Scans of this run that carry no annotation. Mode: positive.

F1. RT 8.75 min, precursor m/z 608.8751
**major, > 30 %** 200.9527 293.1539 307.1291
**moderate, 10–30 %** 109.1056 117.0918 129.9876 158.9638 201.9488 226.9519 230.0899 233.1772 264.1335 268.9454 294.1547 329.1697 331.1948 333.9204 337.1284 338.9261 339.1863 340.1993 341.2114 396.2416 400.9101 401.9389 409.2334 413.1884 468.8816 539.3128 544.2323 583.2092 585.9518 605.4976 606.3500
**minor, ≤ 10 %** 200.8646 446.9087

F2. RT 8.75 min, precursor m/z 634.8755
**major, > 30 %** 158.9614 226.9515
**moderate, 10–30 %** 121.0899 129.0703 180.1444 187.1481 225.8688 227.9554 229.1077 230.1994 253.1843 282.0051 294.9403 315.1276 316.1294 317.1458 330.1049 330.1996 337.2015 341.1967 357.2134 362.9343 418.2809 418.3339 430.8452 461.1909 479.2812 499.3148 519.3230 535.2487 563.1838 578.3028 598.9094 617.4659 632.4760 633.2820

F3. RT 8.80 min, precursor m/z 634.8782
**major, > 30 %** 158.9644 226.9507 362.9250
**moderate, 10–30 %** 183.1265 200.9459 209.1270 214.9868 229.1222 233.1250 235.1195 241.1882 258.1798 264.1264 283.2592 294.9353 295.1071 308.8954 315.1931 316.1818 329.1183 357.1111 365.2422 369.2205 430.9102 516.3419 557.2943 575.4717 587.3309 603.3531 632.3644 633.3544
**minor, ≤ 10 %** 161.0967 479.3150 598.3918 603.4216 605.3394

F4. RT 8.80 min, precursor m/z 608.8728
**major, > 30 %** 200.9510
**moderate, 10–30 %** 164.9258 201.9555 207.1259 226.9484 243.9313 268.9382 270.8705 287.2354 291.1376 294.1608 307.1280 310.9308 336.9244 342.2628 362.9335 477.2780 517.3282 607.3138
**minor, ≤ 10 %** 106.9542 193.9633 269.1373 289.1240 291.1987 329.1075 342.2112 387.8592 429.3583 435.2963 472.8968 483.2575 514.3359 531.3593 539.3439 550.1853 564.2409

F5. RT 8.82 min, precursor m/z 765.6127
**major, > 30 %** 765.6179
**moderate, 10–30 %** 226.9493
**minor, ≤ 10 %** 153.0584 159.1978 200.9487 235.1348 252.1745 294.9396 378.9163 394.9779 402.3055 404.9279 405.3165 420.3135 424.3256 428.8966 446.9034 460.9377 461.3608 472.8968 488.8885 494.2037 502.3957 555.4401 582.8762 659.0289 660.4397 694.9307 701.2194 717.1132 719.4333 753.1389 759.2792 760.7825 760.9692 762.3807

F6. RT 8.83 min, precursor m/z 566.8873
**major, > 30 %** 158.9617 226.9487
**moderate, 10–30 %** 105.0671 143.0990 173.0199 211.1147 217.1897 221.1429 228.9505 243.2045 262.9245 264.0584 265.9537 269.1830 277.1826 279.1310 296.9218 327.1696 337.2007 343.2724 362.9229 404.2834 475.4103 477.3650 564.5955 565.3830
**minor, ≤ 10 %** 200.9516 226.8444 294.9442 336.9230 431.1664 465.3234 481.2690 501.2767 527.2888 564.4962

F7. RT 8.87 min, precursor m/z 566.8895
**major, > 30 %** 158.9635 226.9521
**moderate, 10–30 %** 362.9250 532.3702
**minor, ≤ 10 %** 90.9789 145.1015 173.0150 173.9035 189.1353 227.0938 227.9553 229.7497 247.9016 248.1774 251.0323 291.1926 295.0086 301.2177 320.8709 346.8925 369.0913 376.3491 389.1938 451.2779 483.2848 497.3333 515.2808 526.9930 527.4042 564.4880 565.3347

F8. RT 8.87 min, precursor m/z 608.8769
**major, > 30 %** 200.9523 336.9265 362.9308
**moderate, 10–30 %** 152.8077 158.9622 173.0752 226.9513 226.9888 264.9264 270.9694 273.1852 307.1273 314.1826 325.1416 333.9421 336.9895 337.9290 342.2157 351.1533 355.9919 404.9095 447.8852 472.9106 475.2638 475.3072 503.8655 539.2665 541.3436 553.4075 565.1785 570.4995 582.1761 582.8870 593.5007 606.2744 607.2740

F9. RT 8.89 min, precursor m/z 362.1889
**major, > 30 %** 335.1798 336.1803 337.1802
**moderate, 10–30 %** 158.9615 198.0491 200.0608
**minor, ≤ 10 %** 90.9770 104.9661 135.1129 150.0080 152.0104 158.9882 162.0002 173.0046 183.0274 189.0260 197.0460 199.0519 201.0530 202.0609 203.0282 203.0679 211.0522 213.0301 216.0556 217.0596 218.0716 239.0856 265.0951 267.1158 269.1182 305.1302 334.1666 338.1877 338.4043 339.9995

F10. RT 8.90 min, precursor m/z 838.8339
**major, > 30 %** 226.9516 362.9281 430.9157
**moderate, 10–30 %** 181.0538 200.9493 228.9541 294.9317 387.2221 431.9201 447.8897 450.3528 451.7730 472.9241 488.8971 502.9102 560.9288 566.8218 566.8996 567.9264 570.3858 633.3625 634.7005 634.8663 635.8994 681.3020 683.8289 701.3532 706.3956 836.6307
**minor, ≤ 10 %** 359.8968 365.3160 413.3140 498.8963 499.8933 790.4300 821.4402

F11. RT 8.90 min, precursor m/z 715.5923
**major, > 30 %** 134.0647 174.9392 200.9465 288.9286 304.9008 353.2900 367.3202 369.3248 378.9406 411.3606 440.0315 447.1277 649.4100 715.6008
**moderate, 10–30 %** 158.9616 175.1420 235.1538 242.9135 256.1667 258.1870 294.9336 319.2191 336.9223 337.1687 342.2232 352.2938 363.9251 368.3229 378.9054 435.2893 464.2993 645.3995 647.4590 649.2376 650.2675 713.4459

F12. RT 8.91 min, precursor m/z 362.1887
**major, > 30 %** 335.1794 336.1816 337.1795
**moderate, 10–30 %** 158.9628 172.9991 198.0467 199.0513 200.0424 200.0604 266.0935 267.1194 333.1590 338.1873
**minor, ≤ 10 %** 119.0898 121.0984 129.9874 135.1172 147.1172 150.0110 185.0399 187.0174 201.0304 202.0552 211.0310 211.0542 214.0135 215.0264 217.0594 229.0598 232.0538 239.0913 254.1031 263.0603 268.1168 307.1074 317.1234

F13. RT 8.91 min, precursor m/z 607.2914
**major, > 30 %** 607.2930
**moderate, 10–30 %** 200.9526 547.2727 605.2761
**minor, ≤ 10 %** 158.9630 198.9593 226.9513 249.1500 263.1281 268.8536 279.1645 305.1053 313.1601 321.8980 326.2870 336.9264 339.1773 379.1840 451.2224 459.2008 492.2506 517.5188 519.2452 532.3788 533.9044 539.3860 548.2715 549.2862 575.2335 576.0644 578.2711 579.2643 591.6881 604.4149 605.4243 605.6143

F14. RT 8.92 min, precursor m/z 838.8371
**major, > 30 %** 226.9498 362.9229 430.9189
**moderate, 10–30 %** 184.0678 200.9489 227.9520 301.1932 310.9277 319.0301 362.7105 363.2376 366.8956 367.3074 368.8882 373.2586 409.2731 431.9234 432.9208 494.8990 498.8904 500.2707 523.2482 566.8970 576.8432 601.1998 629.2709 633.3412 637.3945 655.2695 693.8615 704.7872 709.7676 773.1399 818.2533 835.5778 836.5428

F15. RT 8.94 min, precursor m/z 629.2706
**major, > 30 %** 629.2723
**moderate, 10–30 %** 627.4451
**minor, ≤ 10 %** 162.9383 200.9516 201.9543 216.1439 223.1755 266.0706 275.0067 281.1862 289.1544 289.9096 319.0120 323.1343 327.1860 347.2254 348.9110 356.8253 359.2089 363.2296 370.8858 383.3143 389.2440 416.8687 423.2276 431.3772 450.9894 475.2714 530.3781 548.3429 554.2353 565.4233 610.3884 611.4410 615.3990 627.4122

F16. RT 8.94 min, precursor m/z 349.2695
**major, > 30 %** 136.1160

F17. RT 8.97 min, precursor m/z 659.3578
**major, > 30 %** 487.3359 517.3761 657.2704 659.3540
**moderate, 10–30 %** 119.0852 158.9616 217.0956 291.1916 294.9426 302.1396 320.8662 329.2323 330.2450 343.2240 355.1726 357.2008 382.2314 385.2645 387.2514 388.8392 398.2433 414.3123 466.2119 488.3466 517.4140 517.4678 518.3809 555.3409 585.2466 586.2581 590.3853 630.2285 656.4505 657.3941 657.4634 657.5370

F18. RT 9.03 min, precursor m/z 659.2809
**major, > 30 %** 487.3488 659.2828
**moderate, 10–30 %** 107.9694 135.1127 200.9773 216.9174 226.9543 294.9366 302.9852 320.8688 329.1153 329.2419 336.9219 341.1942 347.2593 379.1145 404.9206 409.0358 430.2172 439.2130 439.8890 446.8873 498.9054 517.3746 519.3770 522.3339 530.8832 542.2142 589.2271 592.3568 623.4141 624.4978 628.2739 629.2788 630.2502 657.5023

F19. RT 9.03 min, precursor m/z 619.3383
**major, > 30 %** 336.9272 619.3407
**moderate, 10–30 %** 97.0661 157.0658 158.9653 165.0718 172.0842 192.0696 200.9491 226.9557 254.1572 265.9639 279.2278 283.1658 289.1651 290.1406 293.1518 310.9384 329.2380 329.2778 349.1775 391.3284 403.3043 436.1944 472.8932 481.2610 503.8697 519.3362 536.3217 549.2949 595.1548 605.2523 616.5839 617.5100
**minor, ≤ 10 %** 310.9946 504.3165

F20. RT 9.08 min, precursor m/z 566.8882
**major, > 30 %** 158.9636 226.9497
**moderate, 10–30 %** 90.9835 182.8955 185.1282 197.1337 252.1500 262.2223
**minor, ≤ 10 %** 110.1099 160.9684 161.1427 227.0190 227.9590 233.1135 294.9268 295.0909 312.1226 363.9138 402.2903 408.0428 424.4047 424.6795 481.2660 501.4341 520.5440 564.4742

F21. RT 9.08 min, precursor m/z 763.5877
**major, > 30 %** 704.5281
**moderate, 10–30 %** 129.9922 158.9634 173.1382 200.9581 226.9520 265.9610 294.9439 327.1761 332.8958 347.1893 352.8928 354.9078 356.1875 375.9016 397.2408 401.9072 404.9532 409.1571 421.8993 424.9092 430.9172 441.1803 452.0692 452.2681 472.8895 481.3664 489.9111 491.2674 500.4809 556.2112 613.1073 669.1854 705.5283 706.5217 708.8732

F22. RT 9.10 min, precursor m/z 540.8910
**major, > 30 %** 200.9517
**moderate, 10–30 %** 189.0098 202.9859 226.9487 246.1472 271.9995 296.0525 306.9025 320.9249 389.1591 436.8315 437.5056 460.3200 516.3528 517.2033 538.5651 539.3783
**minor, ≤ 10 %** 311.0619 336.8219 351.2508 447.9153 520.6080 535.8067 538.0663 539.3366

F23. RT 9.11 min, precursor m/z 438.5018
**major, > 30 %** 438.5032
**moderate, 10–30 %** 209.0875
**minor, ≤ 10 %** 173.0781 181.0807 197.0807 270.3156 301.0835 325.1313 329.2531 371.1661 385.4109 434.8704

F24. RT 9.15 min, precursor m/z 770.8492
**major, > 30 %** 226.9507 430.9117
**moderate, 10–30 %** 190.8303 242.9254 355.0945 360.3188 362.9298 363.9288 393.1609 432.3535 434.9271 462.8970 556.8437 566.8632 638.2689 650.2914 657.2729 768.6124 768.6487
**minor, ≤ 10 %** 227.9585 294.9391 305.1677 361.3434 428.8886 431.9067 458.1223 498.9011 499.8655 500.9295 508.9298 567.8871 570.8504 634.8595 702.7912 725.1514 767.6628

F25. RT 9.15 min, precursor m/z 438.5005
**major, > 30 %** 438.5001
**moderate, 10–30 %** 186.2124 214.2523 235.1288 369.2589
**minor, ≤ 10 %** 226.9525 242.2796 252.8736 279.1611 333.2074 357.1714 433.4840 434.5329 434.6989 435.4420 436.1607 436.3270

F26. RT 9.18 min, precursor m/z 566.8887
**major, > 30 %** 158.9631 226.9516
**moderate, 10–30 %** 173.1325 187.1504 197.1247 294.9567 480.2392
**minor, ≤ 10 %** 134.1081 136.0882 225.8354 227.0813 227.8167 227.9540 228.9535 237.1594 239.9258 257.1959 269.1667 278.8817 291.2395 295.8871 335.2520 338.2431 339.2614 348.2386 359.2467 362.9272 451.4630 483.2926 493.3636 513.3751 518.3699 533.2374 539.2469 548.2452 565.3240

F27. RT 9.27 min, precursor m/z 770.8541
**major, > 30 %** 226.9523 362.9310 430.9169 498.9032 567.9028 768.6248
**moderate, 10–30 %** 134.0967 136.0070 151.1294 158.9645 174.9415 240.9288 360.3297 362.9910 363.9282 393.3227 414.8723 431.9103 432.9041 472.3953 499.2962 499.8878 500.8227 500.9104 538.0602 566.8873 568.9311 570.4464 633.2711 634.8835 637.2689 640.8459 676.7784 703.4846 727.2141 768.4820

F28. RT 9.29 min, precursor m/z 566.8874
**major, > 30 %** 158.9629 226.9515
**moderate, 10–30 %** 227.9644
**minor, ≤ 10 %** 140.9603 158.8193 159.0651 160.9734 177.0513 177.9767 228.9601 249.0436 249.1849 283.2599 288.8879 294.9370 345.2636 384.6881 393.2958 423.2902 497.2758 499.3861 526.2853 527.2537 529.3945

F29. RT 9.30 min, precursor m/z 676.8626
**major, > 30 %** 200.9511 336.9315
**moderate, 10–30 %** 128.9528 175.1393 226.9485 227.9494 243.1089 257.1901 268.9422 271.2186 292.9648 305.1718 315.1395 335.2128 368.0866 371.1705 371.2165 380.9616 393.2972 404.9176 405.8667 427.9297 438.5047 452.3907 509.2588 510.4450 573.2505 583.4064 583.8968 609.4089 616.4182 616.5812 641.4280 673.4135 673.4909 674.4106

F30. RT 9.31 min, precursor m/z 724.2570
**major, > 30 %** 683.2339 684.2404 685.2290
**moderate, 10–30 %** 158.9620 404.9142 686.2316
**minor, ≤ 10 %** 200.9575 226.9473 227.9597 294.9324 305.2063 310.9244 314.1754 316.1363 373.2781 383.1201 393.3073 430.9126 472.9105 473.9022 497.3152 523.1938 537.8898 550.2235 566.8922 586.4092 599.8834 608.8857 631.3149 683.7552 683.9686 684.8329 685.3513 702.2577 721.6515 722.5392

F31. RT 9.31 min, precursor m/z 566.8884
**major, > 30 %** 158.9639 226.9518
**moderate, 10–30 %** 227.9557
**minor, ≤ 10 %** 110.0409 159.1177 174.9467 180.9037 183.0676 200.9547 226.9816 227.0127 227.2556 231.1695 237.8437 250.1343 258.1834 297.1624 300.9137 339.2545 360.2173 362.9215 372.9782 427.3160 462.2083 539.2616 550.4803

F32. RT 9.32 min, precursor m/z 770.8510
**major, > 30 %** 226.9504 362.9266 430.9160
**moderate, 10–30 %** 309.1932 431.9289 498.9074 570.9366 637.2593
**minor, ≤ 10 %** 150.1257 158.9662 159.9648 227.9611 259.9067 276.9346 294.9328 306.2015 310.1844 324.9225 329.1044 363.9362 432.3374 498.8253 517.2113 575.7925 619.2493 634.3036 635.4119 637.3146 640.8464 661.0905 669.4575 702.7075 705.4165 706.3894 707.4636 770.8401

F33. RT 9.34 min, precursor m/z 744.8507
**major, > 30 %** 226.9514 404.9143 446.8823 472.9005
**moderate, 10–30 %** 158.9593 200.9544 230.9211 266.9705 284.8926 311.9283 336.9196 355.1168 362.9150 371.2193 372.3321 393.3697 401.9268 405.9217 424.2968 427.0644 430.9313 447.8968 471.9192 473.9360 498.9039 540.8857 541.8909 567.9009 573.8590 583.9000 596.0815 608.8716 673.4426 673.5303 742.4948 742.6186

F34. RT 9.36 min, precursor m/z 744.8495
**major, > 30 %** 226.9495 227.9547 265.9568 336.9297 397.0768 404.9115 406.9125 430.9248 472.9037 473.9532 608.8762 742.6187
**moderate, 10–30 %** 158.9657 175.0255 184.0648 200.9473 285.9281 294.9326 324.9434 337.9355 338.9460 446.9116 495.2570 510.8617 515.8804 524.7917 540.8893 541.9164 542.8898 607.7899 609.5525 628.8857 677.2902 737.9561 741.4818 742.5043

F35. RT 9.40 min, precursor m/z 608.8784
**major, > 30 %** 200.9517
**moderate, 10–30 %** 129.9875 226.9538 237.1445 265.9542 336.9280 354.1955 606.4280
**minor, ≤ 10 %** 90.9788 105.0713 108.0583 112.0878 121.1029 148.1235 158.9621 174.9391 201.9547 202.9543 242.9381 243.9379 268.9322 269.8599 284.3023 339.2289 370.2122 370.2620 378.9208 381.2954 404.9567 430.9345 443.3310 446.9126 473.2526 476.3489 565.2067 607.3547

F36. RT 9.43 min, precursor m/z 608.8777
**major, > 30 %** 200.9510
**moderate, 10–30 %** 202.9572 226.9571 249.1597 265.9683 268.9405 310.9281 336.9253 362.9271 378.9132 404.9225 434.8922 566.7883
**minor, ≤ 10 %** 199.0382 201.9549 206.0794 226.8809 235.1201 243.9412 247.0907 265.9509 265.9621 269.9940 293.0328 329.1299 333.9677 339.3647 347.1965 379.9250 405.9227 446.9212 448.9135 449.8332 547.2216 606.4431 606.6293

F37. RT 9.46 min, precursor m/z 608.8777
**major, > 30 %** 200.9518
**moderate, 10–30 %** 197.9670 200.9971 226.9533 227.9582 233.1132 265.9574 266.9190 290.1271 293.1451 304.1954 336.9294 357.1455 378.9169 379.1882 404.9189 472.3871 530.2232 547.3611 605.5266 607.3212
**minor, ≤ 10 %** 242.9350 259.9196 336.6862 393.2995 401.1849 431.1796 433.3726 447.3208 466.8667 471.3885 498.2967 507.8804 514.8741 582.8629 593.4714

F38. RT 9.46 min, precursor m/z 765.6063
**major, > 30 %** 706.5353
**moderate, 10–30 %** 158.9621 226.9510 336.9190 393.2925 394.3026 430.9152 521.2656 557.8639 651.2822 697.6837 707.5388
**minor, ≤ 10 %** 150.1233 200.9529 327.1866 350.2773 420.8861 421.9013 425.8925 491.1610 497.2887 515.9494 555.9149 567.3378 653.8082 691.1179 704.5131 706.4530 706.9133 707.6807 707.8978 717.3757 760.8168 762.5580 763.4321 763.5310

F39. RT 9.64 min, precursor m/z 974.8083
**major, > 30 %** 226.9513 430.9164 498.9005 566.8911
**moderate, 10–30 %** 129.9851 158.9619 280.8929 294.9432 301.2000 362.9229 420.8688 443.9300 519.2632 522.1378 533.3755 567.8967 568.8883 582.8862 597.1368 599.0886 608.8557 634.8834 702.8726 703.8785 735.8608 765.6378 766.6348 770.8781 779.2776 886.8125 903.5859 906.7892 906.8431 971.5560 971.6553 974.8169

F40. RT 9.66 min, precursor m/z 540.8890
**major, > 30 %** 200.9509
**moderate, 10–30 %** 129.9883 198.9509 207.0974 226.9523 242.9441 265.9669 303.1651 511.2223 538.5867
**minor, ≤ 10 %** 114.1216 132.9882 134.9993 139.1231 158.9635 174.9468 200.9828 218.9209 243.9439 257.1163 266.9773 310.9312 334.9754 336.9248 337.0548 339.0967 359.8394 366.9032 375.4457 392.9913 447.9183 522.5200 525.3808 537.4234 538.4066 539.2751

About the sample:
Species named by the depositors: Scleractinia
Instrument: maXis
Study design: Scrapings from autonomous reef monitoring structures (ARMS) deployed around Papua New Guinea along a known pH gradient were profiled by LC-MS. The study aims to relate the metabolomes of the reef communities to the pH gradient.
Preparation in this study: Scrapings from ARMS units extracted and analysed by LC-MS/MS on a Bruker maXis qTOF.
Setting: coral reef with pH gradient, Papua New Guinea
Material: ARMS unit scrapings
Method: maXis qTOF LC-MS
Project: Papua New Guinea pH gradient ARMS
